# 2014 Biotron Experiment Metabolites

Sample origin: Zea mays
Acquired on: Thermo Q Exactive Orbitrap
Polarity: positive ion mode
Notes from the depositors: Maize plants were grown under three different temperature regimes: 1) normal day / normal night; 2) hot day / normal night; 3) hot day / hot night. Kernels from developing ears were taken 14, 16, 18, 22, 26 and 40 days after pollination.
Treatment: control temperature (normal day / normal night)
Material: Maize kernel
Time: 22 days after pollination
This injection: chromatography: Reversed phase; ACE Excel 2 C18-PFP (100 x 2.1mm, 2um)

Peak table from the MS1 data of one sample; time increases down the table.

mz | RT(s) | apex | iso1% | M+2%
89.5071 | 978 | 3.2e5 | - | -
430.3896 | 978 | 8.2e4 | 30 | -
86.0970 | 979 | 8.9e4 | - | -
98.5127 | 980 | 4.0e5 | - | -
83.0812 | 980 | 1.9e5 | - | -
337.2352 | 980 | 9.0e4 | - | -
427.2459 | 981 | 9.8e4 | 33 | -
127.1121 | 981 | 1.5e5 | - | -
89.5072 | 982 | 3.2e5 | - | -
84.0450 | 982 | 1.5e5 | - | -
795.5716 | 983 | 1.1e5 | 36 | -
90.9774 | 984 | 8.1e5 | - | -
112.0184 | 984 | 3.7e5 | - | -
185.0922 | 984 | 2.1e5 | - | -
768.5900 | 984 | 1.3e5 | - | -
781.5561 | 985 | 5.9e5 | 49 | -
102.0344 | 985 | 5.1e5 | - | -
767.5774 | 985 | 1.1e5 | - | -
833.5870 | 985 | 7.7e4 | - | -
281.2477 | 985 | 5.1e5 | 17 | -
806.5664 | 985 | 3.1e5 | 53 | -
834.5985 | 985 | 9.0e4 | - | -
337.1673 | 985 | 8.1e4 | - | -
780.5535 | 986 | 1.3e6 | - | -
376.1932 | 986 | 1.5e5 | - | -
764.5589 | 986 | 1.4e5 | - | -
86.0971 | 986 | 1.0e5 | - | -
263.2374 | 986 | 2.2e5 | 20 | -
766.5712 | 986 | 2.1e5 | - | -
794.5669 | 986 | 2.0e5 | - | -
876.5692 | 986 | 1.1e5 | - | -
435.2325 | 986 | 8.0e5 | - | -
89.5072 | 986 | 3.3e5 | - | -
452.2400 | 986 | 2.8e5 | - | -
832.5838 | 986 | 1.3e5 | - | -
327.3261 | 986 | 9.1e4 | - | -
83.0438 | 987 | 1.1e5 | - | -
86.0971 | 987 | 8.3e4 | - | -
792.5899 | 987 | 8.1e4 | - | -
83.0814 | 988 | 1.9e5 | - | -
453.2431 | 988 | 8.5e4 | - | -
436.2266 | 989 | 8.8e4 | - | -
112.0184 | 989 | 4.0e5 | - | -
83.0528 | 990 | 2.3e5 | - | -
83.0408 | 990 | 1.9e5 | - | -
714.5524 | 990 | 1.0e5 | - | -
98.9848 | 991 | 1.1e5 | - | -
102.0344 | 992 | 5.2e5 | - | -
112.0183 | 992 | 4.0e5 | - | -
83.0693 | 992 | 2.0e5 | - | -
83.0806 | 993 | 1.7e5 | - | -
86.0971 | 995 | 8.7e4 | - | -
98.9848 | 995 | 1.2e5 | - | -
89.5072 | 995 | 3.2e5 | - | -
84.0450 | 996 | 1.4e5 | - | -
420.7640 | 996 | 9.6e4 | - | -
83.0770 | 997 | 8.7e4 | - | -
102.0343 | 997 | 5.2e5 | - | -
101.0604 | 997 | 9.5e4 | - | -
397.3837 | 998 | 3.7e5 | 32 | -
742.5741 | 998 | 3.6e5 | 57 | -
86.0971 | 999 | 1.1e5 | - | -
84.0450 | 999 | 1.6e5 | - | -
89.5072 | 1000 | 3.4e5 | - | -
83.0410 | 1000 | 2.4e5 | - | -
83.0529 | 1000 | 2.2e5 | - | -
110.5221 | 1001 | 4.1e5 | - | -
101.0981 | 1001 | 9.9e4 | - | -
86.0970 | 1001 | 8.7e4 | - | -
83.0811 | 1001 | 2.5e5 | - | -
143.0818 | 1002 | 2.9e5 | - | -
811.6661 | 1002 | 9.1e4 | - | -
83.0525 | 1004 | 2.8e5 | - | -
86.0971 | 1004 | 1.1e5 | - | -
111.0921 | 1004 | 4.9e5 | - | -
83.0413 | 1004 | 2.6e5 | - | -
83.0773 | 1004 | 9.6e4 | - | -
101.0449 | 1004 | 1.1e5 | - | -
83.0771 | 1005 | 1.1e5 | - | -
815.6374 | 1005 | 9.9e4 | - | -
132.0354 | 1005 | 8.8e4 | - | -
89.5072 | 1005 | 3.4e5 | - | -
83.0812 | 1006 | 2.9e5 | - | -
89.5072 | 1007 | 2.9e5 | - | -
84.0450 | 1007 | 1.7e5 | - | -
224.0119 | 1007 | 1.1e5 | - | -
83.0775 | 1007 | 8.9e4 | - | -
817.6247 | 1007 | 8.7e4 | - | -
789.6164 | 1008 | 3.4e5 | - | -
83.0769 | 1008 | 1.1e5 | - | -
815.6972 | 1008 | 7.9e4 | - | -
74.0609 | 1008 | 2.2e5 | - | -
84.0580 | 1009 | 4.8e5 | - | -
94.0657 | 1009 | 1.5e5 | - | -
81.0456 | 1009 | 4.0e5 | - | -
207.1244 | 1009 | 1.0e5 | - | -
86.0972 | 1009 | 9.1e4 | - | -
102.0344 | 1009 | 5.2e5 | - | -
111.0208 | 1010 | 7.2e5 | - | -
291.1955 | 1010 | 1.0e5 | - | -
